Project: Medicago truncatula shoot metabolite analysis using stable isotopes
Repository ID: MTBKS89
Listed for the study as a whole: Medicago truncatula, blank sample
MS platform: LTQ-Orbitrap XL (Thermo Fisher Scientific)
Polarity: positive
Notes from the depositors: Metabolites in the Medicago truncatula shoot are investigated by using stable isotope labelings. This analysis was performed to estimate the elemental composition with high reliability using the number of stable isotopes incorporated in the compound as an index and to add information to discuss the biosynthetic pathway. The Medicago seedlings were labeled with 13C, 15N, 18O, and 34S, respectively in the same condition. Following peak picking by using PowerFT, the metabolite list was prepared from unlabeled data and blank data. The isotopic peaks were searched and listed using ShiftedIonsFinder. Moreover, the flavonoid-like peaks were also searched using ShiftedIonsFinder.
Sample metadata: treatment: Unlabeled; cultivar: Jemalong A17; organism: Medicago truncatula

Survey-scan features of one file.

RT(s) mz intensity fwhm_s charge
305 167.013 3.0e5 9 1
305 112.087 2.6e5 12 1
305 115.050 2.3e5 19 1
305 102.034 1.2e5 14 -
307 113.133 1.8e5 21 1
307 158.003 1.6e5 21 -
309 110.009 5.3e5 15 1
309 133.097 1.6e5 9 -
309 156.014 1.6e5 15 1
309 128.019 1.6e5 17 1
309 119.107 1.4e5 18 1
309 186.956 1.3e5 21 -
311 133.061 1.2e5 21 -
312 130.086 4.9e5 7 1
312 436.343 3.1e5 16 1
312 132.004 9.9e4 21 -
314 163.133 4.2e5 14 1
314 125.986 4.2e5 21 1
314 391.285 3.8e5 23 1
314 324.247 2.1e5 9 1
314 116.071 1.9e5 13 -
314 115.087 1.7e5 13 -
314 261.251 1.3e5 11 1
314 171.992 1.3e5 18 -
316 208.191 3.5e5 16 1
316 346.147 1.7e5 9 1
318 195.088 4.5e5 23 1
318 171.149 2.9e5 21 1
318 169.095 2.1e5 11 1
318 103.050 1.9e5 23 -
318 325.126 1.2e5 14 1
318 179.070 1.1e5 16 1
320 191.077 1.2e5 7 -
321 158.964 1.9e5 11 -
321 226.952 1.8e5 8 -
321 207.051 1.7e5 10 -
321 185.115 1.4e5 13 -
321 275.038 1.0e5 8 -
321 185.069 1.0e5 11 -
321 343.026 9.7e4 8 -
323 462.862 2.1e5 10 -
323 310.913 2.0e5 11 -
323 124.037 2.0e5 11 -
323 614.812 1.5e5 10 -
323 186.056 1.4e5 10 -
323 378.901 1.3e5 10 -
323 530.850 1.1e5 8 -
323 359.000 1.1e5 10 -
323 291.012 1.0e5 10 -
325 326.887 6.5e5 18 1
325 174.938 5.8e5 18 -
325 478.836 5.3e5 17 -
325 394.875 4.3e5 11 -
325 714.747 3.1e5 8 -
325 630.786 3.1e5 12 -
325 546.824 2.8e5 10 -
325 782.735 2.3e5 8 -
325 866.696 2.1e5 8 -
325 698.773 1.3e5 10 -
325 480.835 1.1e5 17 -
325 421.967 1.0e5 10 -
325 934.684 9.8e4 9 -
325 223.025 9.8e4 14 -
325 632.783 9.6e4 6 -
326 646.760 5.5e5 17 -
326 562.798 5.1e5 17 -
326 730.721 4.6e5 18 1
326 798.709 3.1e5 17 1
326 882.670 3.0e5 17 1
326 648.757 1.8e5 17 -
326 950.658 1.6e5 14 -
326 1034.619 1.6e5 12 -
326 564.796 1.6e5 17 -
326 968.630 1.4e5 15 -
326 716.745 1.1e5 9 -
328 260.898 3.0e5 19 -
329 212.843 5.2e5 7 -
329 364.792 5.0e5 6 -
329 280.830 3.8e5 6 -
329 432.779 3.8e5 6 -
329 448.753 3.7e5 6 -
329 196.869 3.4e5 6 -
329 348.818 3.0e5 6 -
329 296.804 2.9e5 6 -
329 516.741 2.9e5 6 -
329 532.715 2.8e5 6 -
329 131.128 2.7e5 21 -
329 584.729 2.7e5 6 -
329 684.664 2.6e5 6 -
329 380.766 2.5e5 6 -
329 668.690 2.3e5 6 -
329 500.767 2.2e5 6 -
329 752.652 2.2e5 6 -
329 416.805 2.1e5 6 -
329 264.856 1.8e5 5 -
329 836.613 1.6e5 6 -
329 700.638 1.4e5 6 -
329 464.727 1.4e5 7 -
329 920.575 1.4e5 6 -
329 852.587 1.4e5 6 -
329 602.700 1.4e5 6 -
329 736.678 1.4e5 6 -
329 652.716 1.3e5 6 -
329 450.751 1.3e5 6 -
329 820.639 1.3e5 6 -
329 534.713 1.3e5 6 -
329 366.790 1.2e5 6 -
329 904.601 1.2e5 6 -
329 770.624 1.1e5 6 -
329 518.739 1.1e5 7 -
329 988.563 1.1e5 6 -
329 434.778 1.0e5 6 -
331 600.703 3.1e5 6 -
331 616.676 1.8e5 7 -
331 768.626 1.7e5 7 -
331 1004.537 1.0e5 6 -
331 936.549 1.0e5 6 -
332 201.089 3.3e5 29 -
334 114.103 6.2e5 12 -
334 814.683 4.3e5 16 -
334 898.644 3.9e5 16 -
334 132.126 2.5e5 13 -
334 153.111 2.5e5 12 -
334 816.681 2.3e5 16 -
334 966.632 2.0e5 18 -
334 732.719 1.9e5 18 -
334 321.034 1.9e5 10 -
334 261.251 1.8e5 9 -
334 713.701 1.3e5 9 1
334 1134.555 1.1e5 13 -
334 781.688 1.0e5 15 -
335 982.606 3.3e5 15 1
335 1066.568 2.2e5 10 -
335 1068.566 1.9e5 10 -
335 1050.594 1.6e5 15 -
335 337.008 1.5e5 10 -
335 796.663 1.5e5 7 -
335 253.047 1.5e5 10 -
335 957.599 1.5e5 7 1
335 290.854 1.5e5 7 -
335 850.626 1.4e5 9 -
335 712.702 1.4e5 10 -
335 873.637 1.4e5 7 1
335 754.682 1.2e5 9 -
335 1152.528 1.1e5 7 -
335 1052.592 1.1e5 15 -
335 865.650 1.1e5 13 -
335 598.742 1.1e5 12 -
335 362.832 1.1e5 13 -
335 922.605 1.0e5 10 -
335 788.676 1.0e5 9 -
335 872.638 9.9e4 13 -
335 671.720 9.8e4 7 -
336 914.618 5.3e5 12 1
336 998.580 4.0e5 12 1
336 429.241 2.6e5 27 -
336 1082.541 2.6e5 10 -
336 900.642 2.4e5 16 -
336 1084.540 2.2e5 10 -
336 771.655 2.2e5 9 -
336 839.643 1.7e5 7 1
336 721.687 1.5e5 10 1
336 755.681 1.5e5 12 1
336 881.623 1.5e5 9 1
336 446.793 1.4e5 13 -
336 789.675 1.4e5 7 -
336 880.625 1.4e5 7 -
336 939.578 1.3e5 7 1
336 1150.529 1.3e5 9 -
336 965.586 1.2e5 9 1
336 766.665 1.2e5 13 -
336 1168.501 1.1e5 9 -
336 923.605 1.1e5 9 -
336 924.603 1.1e5 9 -
336 589.890 1.0e5 18 -
336 514.781 1.0e5 16 -
336 1041.560 1.0e5 6 -
336 1008.566 1.0e5 6 -
336 834.653 9.7e4 13 -
338 862.605 6.5e5 10 1
338 930.592 6.0e5 9 -
338 946.566 4.2e5 9 1
338 932.590 3.9e5 10 -
338 1014.554 3.8e5 10 -
338 1016.552 3.4e5 9 -
338 1032.526 2.3e5 9 -
338 805.649 2.2e5 10 1
338 1098.515 2.1e5 9 -
338 889.611 2.1e5 7 1
338 855.617 2.0e5 9 1
338 813.636 2.0e5 7 -
338 1100.514 2.0e5 9 -
338 530.755 1.9e5 12 -
338 838.644 1.8e5 7 -
338 770.656 1.7e5 7 -
338 897.598 1.6e5 7 1
338 521.903 1.6e5 12 -
338 687.694 1.5e5 7 1
338 797.662 1.5e5 9 1
338 698.677 1.5e5 10 -
